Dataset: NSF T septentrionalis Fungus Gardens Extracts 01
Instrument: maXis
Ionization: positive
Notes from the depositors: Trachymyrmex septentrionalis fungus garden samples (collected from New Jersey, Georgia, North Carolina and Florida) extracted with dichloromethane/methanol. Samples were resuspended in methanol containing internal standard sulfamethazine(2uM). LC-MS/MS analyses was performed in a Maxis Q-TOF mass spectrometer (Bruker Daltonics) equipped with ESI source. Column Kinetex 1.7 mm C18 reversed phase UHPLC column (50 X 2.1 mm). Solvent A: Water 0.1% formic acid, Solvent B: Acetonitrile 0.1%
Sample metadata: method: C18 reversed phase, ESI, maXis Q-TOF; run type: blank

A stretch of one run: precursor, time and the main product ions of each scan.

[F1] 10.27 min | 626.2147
[207.031,872]
[223.064,3672]
[224.064,988]
[225.043,2920]
[267.000,1776]
[268.986,755]
[281.051,3628]
[285.009,4165]
[286.009,1064]
[287.005,999]
[299.063,5596]
[300.061,2407]
[301.057,1100]
[341.020,1071]
[342.025,879]
[355.070,10000]
[356.066,3479]
[357.069,2371]
[358.077,799]
[359.029,3525]
[360.031,1442]
[429.091,879]

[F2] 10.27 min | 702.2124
[221.087,1666]
[225.046,2717]
[226.042,1780]
[227.045,1699]
[239.096,4546]
[285.010,2881]
[299.060,6357]
[300.062,1650]
[301.055,4321]
[341.016,3154]
[355.066,10000]
[356.073,2717]
[359.029,9678]
[360.028,2330]
[361.027,4514]
[401.982,1666]
[418.997,3804]
[474.998,2703]
[475.033,1650]
[567.104,1586]
[699.982,2152]
[700.626,1650]

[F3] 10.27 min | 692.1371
[223.063,1166]
[225.039,1135]
[225.068,664]
[226.060,664]
[227.043,619]
[263.231,599]
[269.999,681]
[282.049,489]
[283.043,692]
[299.061,2321]
[300.067,1139]
[301.058,1541]
[302.061,867]
[356.060,671]
[357.071,1204]
[358.071,2056]
[359.065,543]
[363.021,564]
[431.091,492]
[575.500,712]
[631.173,819]
[692.139,10000]

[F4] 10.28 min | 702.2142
[223.069,1460]
[225.040,3394]
[239.092,1526]
[266.995,1526]
[281.053,1987]
[285.007,4500]
[296.231,1407]
[297.082,2263]
[299.063,5186]
[300.073,1578]
[341.019,2527]
[355.071,10000]
[356.071,2118]
[359.032,3645]
[360.031,1566]
[400.984,4553]
[430.093,1671]
[431.085,2236]
[475.005,5039]
[580.000,1382]
[682.488,1395]
[700.057,1421]

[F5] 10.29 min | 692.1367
[223.068,1064]
[225.045,1233]
[225.064,2307]
[265.243,1043]
[283.051,1116]
[303.085,1180]
[330.959,1317]
[355.066,3097]
[357.061,2265]
[358.074,1854]
[359.047,1085]
[405.343,1770]
[517.386,1749]
[518.396,1243]
[575.526,1390]
[631.169,1327]
[632.179,1643]
[633.168,1906]
[688.668,1116]
[689.488,1854]
[689.557,1064]
[692.135,10000]

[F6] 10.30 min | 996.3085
[223.063,2130]
[225.045,1271]
[226.044,525]
[239.101,571]
[281.053,2006]
[285.008,1163]
[297.080,828]
[299.060,3796]
[303.024,674]
[341.015,703]
[342.018,735]
[355.069,10000]
[356.068,4019]
[357.062,1566]
[359.032,2249]
[360.031,1321]
[371.100,2391]
[374.075,842]
[429.089,5674]
[430.089,956]
[431.088,1078]
[445.121,939]

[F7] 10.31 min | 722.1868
[225.041,1531]
[237.079,4715]
[238.079,3425]
[239.077,4571]
[285.009,1880]
[286.011,1657]
[287.007,1622]
[299.062,2654]
[301.058,2444]
[302.059,1448]
[343.013,2782]
[344.016,1616]
[355.069,3690]
[356.070,5733]
[357.069,9018]
[358.069,4568]
[359.026,2593]
[359.065,1641]
[360.027,2549]
[361.027,4971]
[362.026,2577]
[722.187,10000]

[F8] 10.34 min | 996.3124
[223.063,1361]
[224.062,843]
[266.998,1775]
[281.051,1476]
[285.023,948]
[286.006,848]
[299.063,4985]
[300.060,1251]
[341.020,1356]
[355.071,10000]
[356.074,3962]
[357.065,1592]
[358.062,681]
[359.027,4158]
[361.026,2146]
[371.099,4067]
[372.113,1178]
[373.081,1514]
[429.085,4827]
[430.095,1786]
[431.085,1199]
[503.113,759]

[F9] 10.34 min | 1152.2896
[221.086,1903]
[223.063,3430]
[225.048,2155]
[239.097,2710]
[341.025,2334]
[355.070,10000]
[356.072,4075]
[357.069,2854]
[371.096,6680]
[372.104,2136]
[415.042,1580]
[429.085,9355]
[430.089,2190]
[433.045,2316]
[445.124,1759]
[489.048,3394]
[505.082,2083]
[565.078,1724]
[581.067,1831]
[639.086,2585]
[712.139,1742]
[1093.277,2495]

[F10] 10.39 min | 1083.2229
[223.063,1870]
[237.082,3203]
[299.061,3218]
[355.071,8079]
[356.066,2016]
[357.067,4965]
[358.062,1783]
[359.029,4136]
[360.037,2060]
[361.022,1631]
[371.101,2548]
[415.037,2060]
[416.035,1631]
[417.044,2620]
[429.083,3507]
[430.094,1915]
[431.081,2206]
[491.049,1987]
[503.099,1761]
[1080.263,2074]
[1081.229,10000]
[1083.221,9113]

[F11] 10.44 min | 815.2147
[221.083,1671]
[225.042,3699]
[239.094,5562]
[240.096,1088]
[266.996,943]
[281.052,2118]
[285.008,2206]
[299.061,6489]
[300.064,2732]
[301.059,1444]
[341.015,1641]
[344.978,1160]
[355.070,10000]
[356.072,3982]
[357.068,2112]
[359.026,3633]
[360.025,883]
[400.982,1088]
[401.982,870]
[415.037,1049]
[416.039,1333]
[418.986,901]

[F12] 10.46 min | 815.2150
[221.083,1155]
[225.044,2040]
[226.042,654]
[239.094,4114]
[267.000,1158]
[281.053,1531]
[285.010,2649]
[299.062,6826]
[300.061,1755]
[301.064,730]
[326.966,999]
[341.021,1716]
[344.974,1010]
[355.069,10000]
[356.072,2859]
[357.066,1775]
[359.029,2585]
[360.026,937]
[361.031,656]
[415.037,1974]
[416.040,878]
[418.995,878]

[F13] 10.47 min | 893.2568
[223.064,1261]
[239.097,1786]
[266.998,1125]
[281.053,2085]
[285.009,1953]
[299.063,3325]
[300.064,1224]
[341.021,1678]
[355.070,10000]
[356.069,3484]
[357.072,1326]
[359.029,3875]
[360.029,1268]
[371.100,1553]
[372.106,1132]
[374.078,1014]
[415.037,1309]
[429.089,2690]
[445.121,1068]
[595.470,1248]
[597.485,3030]
[598.491,905]

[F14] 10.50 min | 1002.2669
[223.064,5078]
[224.067,861]
[225.041,1943]
[281.048,1378]
[285.011,719]
[299.062,5913]
[300.062,1068]
[301.061,824]
[341.017,945]
[355.070,10000]
[356.069,3140]
[357.066,2861]
[358.064,704]
[359.025,2058]
[360.028,870]
[371.102,3899]
[372.102,991]
[373.086,1438]
[429.087,6895]
[430.093,2307]
[431.088,2815]
[445.121,840]

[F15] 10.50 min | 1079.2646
[223.064,1973]
[297.084,1936]
[299.061,2808]
[300.065,1672]
[355.071,9688]
[356.072,4924]
[357.058,4226]
[359.028,6724]
[360.026,2103]
[361.022,1628]
[371.099,5166]
[372.099,3198]
[373.099,1907]
[415.037,10000]
[416.036,3857]
[417.034,3013]
[429.086,3857]
[430.093,2510]
[431.072,2866]
[447.122,1947]
[489.053,2360]
[490.052,2411]

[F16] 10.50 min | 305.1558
[167.993,1071]
[213.877,918]
[216.885,1029]
[221.873,1099]
[305.158,10000]

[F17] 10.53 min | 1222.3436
[223.063,973]
[281.053,1088]
[299.060,3652]
[300.069,1188]
[301.060,1560]
[341.013,1670]
[355.070,10000]
[356.073,3721]
[357.066,2350]
[359.026,2734]
[371.105,9155]
[372.105,2318]
[373.093,1445]
[415.032,1055]
[429.089,8135]
[430.088,1799]
[431.087,1395]
[445.121,2615]
[446.124,2267]
[447.119,1276]
[503.097,1111]
[504.109,2097]

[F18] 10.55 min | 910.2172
[187.144,2000]
[198.908,2106]
[223.065,10000]
[225.067,1831]
[297.085,2737]
[299.064,5557]
[302.064,1874]
[343.017,3811]
[355.068,4231]
[359.042,4043]
[415.057,8105]
[416.039,2715]
[431.083,2632]
[475.002,4358]
[475.104,2190]
[476.004,3220]
[549.023,1979]
[563.060,2590]
[564.099,2000]
[751.669,1874]
[782.625,2654]
[910.227,2168]

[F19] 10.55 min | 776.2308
[225.044,2649]
[227.028,1298]
[266.996,1927]
[268.980,1490]
[285.009,2378]
[299.063,4114]
[300.064,1234]
[341.016,2185]
[355.069,10000]
[356.075,2854]
[357.062,3110]
[359.017,1735]
[361.027,1182]
[371.099,1967]
[372.103,1337]
[418.984,1131]
[431.076,2327]
[450.093,1118]
[461.960,1311]
[653.085,1118]
[693.985,4062]
[695.004,1632]

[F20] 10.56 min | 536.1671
[221.084,767]
[223.063,585]
[225.045,720]
[239.094,724]
[281.050,3938]
[282.051,1120]
[282.279,695]
[283.048,482]
[299.061,10000]
[300.063,2522]
[301.058,1065]
[326.964,1505]
[327.968,632]
[341.018,479]
[344.975,3098]
[345.978,621]
[346.974,422]
[355.068,523]
[359.028,1127]
[415.035,1855]
[416.039,606]
[417.033,435]

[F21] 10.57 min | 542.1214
[225.043,205]
[228.035,199]
[281.050,416]
[282.048,599]
[283.051,704]
[284.050,624]
[285.041,314]
[286.022,234]
[299.062,1169]
[300.065,1423]
[301.061,1980]
[302.061,1721]
[303.060,611]
[328.961,580]
[330.962,313]
[344.993,219]
[345.977,220]
[346.977,455]
[347.971,1087]
[348.967,209]
[361.027,458]
[542.123,10000]

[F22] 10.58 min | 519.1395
[221.085,469]
[225.043,1210]
[227.039,384]
[239.094,551]
[240.093,353]
[265.035,374]
[281.051,4243]
[282.048,578]
[283.031,1831]
[299.061,10000]
[300.062,2568]
[301.061,1987]
[326.972,1057]
[341.014,326]
[344.977,3511]
[345.976,520]
[346.969,775]
[359.030,428]
[360.027,500]
[415.037,459]
[416.036,608]
[516.343,296]

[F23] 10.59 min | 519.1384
[207.033,254]
[225.041,1504]
[227.021,527]
[239.093,790]
[265.019,441]
[266.999,502]
[281.052,4519]
[282.051,1288]
[283.031,692]
[299.061,10000]
[300.064,2952]
[301.061,775]
[326.963,1335]
[327.970,355]
[328.965,430]
[341.010,287]
[344.979,2842]
[345.974,1233]
[346.976,681]
[359.028,595]
[362.988,550]
[415.037,279]

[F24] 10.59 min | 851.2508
[223.062,2120]
[239.095,421]
[266.997,873]
[281.058,424]
[297.084,824]
[297.123,438]
[299.062,831]
[325.199,396]
[355.068,3806]
[356.069,1903]
[357.067,971]
[359.028,1809]
[360.033,508]
[361.033,754]
[362.016,410]
[371.104,911]
[415.032,894]
[429.091,851]
[430.097,519]
[431.085,414]
[807.998,10000]
[809.003,2769]

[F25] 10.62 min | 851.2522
[225.053,634]
[285.005,986]
[286.015,495]
[299.061,1570]
[300.063,797]
[301.064,474]
[341.016,1267]
[355.068,4712]
[356.070,2166]
[357.067,1360]
[359.027,919]
[360.028,991]
[361.023,663]
[371.096,864]
[415.034,991]
[429.089,1926]
[430.095,781]
[431.090,831]
[448.120,482]
[706.507,562]
[808.000,10000]
[808.997,2451]

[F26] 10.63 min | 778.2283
[223.063,1675]
[224.066,1467]
[225.045,2239]
[267.004,1268]
[268.979,1974]
[281.049,1111]
[285.012,2644]
[286.016,1567]
[299.065,4419]
[303.012,1061]
[342.014,1700]
[355.071,10000]
[356.063,1410]
[357.068,2488]
[359.029,5674]
[360.029,2612]
[361.028,1858]
[371.106,1260]
[372.106,1194]
[373.085,1559]
[429.092,1451]
[693.996,2256]

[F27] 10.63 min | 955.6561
[208.904,956]
[297.204,1115]
[309.330,1013]
[352.770,773]
[367.315,740]
[475.023,933]
[538.424,728]
[553.997,922]
[562.164,773]
[617.455,773]
[619.472,978]
[674.543,1047]
[761.550,717]
[787.700,773]
[791.645,842]
[839.722,1047]
[863.631,842]
[897.700,10000]
[898.704,6177]
[898.755,2094]
[899.703,2559]
[953.667,842]

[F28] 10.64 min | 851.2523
[223.065,719]
[239.095,807]
[285.014,579]
[286.853,596]
[297.084,516]
[299.060,2051]
[301.073,588]
[342.013,1138]
[355.067,5093]
[356.068,2627]
[357.066,2600]
[359.029,1586]
[360.029,643]
[371.098,744]
[372.101,807]
[429.088,1539]
[430.089,689]
[431.100,605]
[475.002,541]
[489.052,545]
[807.997,10000]
[809.000,1370]

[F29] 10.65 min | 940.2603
[223.054,1163]
[224.068,1471]
[237.080,6963]
[238.078,2179]
[299.062,6470]
[300.066,1404]
[314.077,1871]
[355.072,10000]
[356.069,3584]
[357.062,1377]
[359.035,3289]
[360.023,2233]
[371.105,3516]
[372.088,1270]
[373.101,1818]
[429.086,5024]
[430.086,2460]
[447.112,1644]
[594.956,1150]
[873.596,1190]
[937.730,1992]
[938.732,1577]

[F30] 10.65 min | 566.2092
[193.009,928]
[223.066,1118]
[237.080,10000]
[238.073,1093]
[239.075,2274]
[240.079,1220]
[241.042,1182]
[281.120,788]
[282.277,5020]
[283.272,889]
[283.293,991]
[300.314,1042]
[309.331,3113]
[310.309,3176]
[311.097,953]
[327.335,1283]
[358.081,635]
[393.338,635]
[398.307,941]
[551.252,546]
[562.336,978]
[564.599,876]
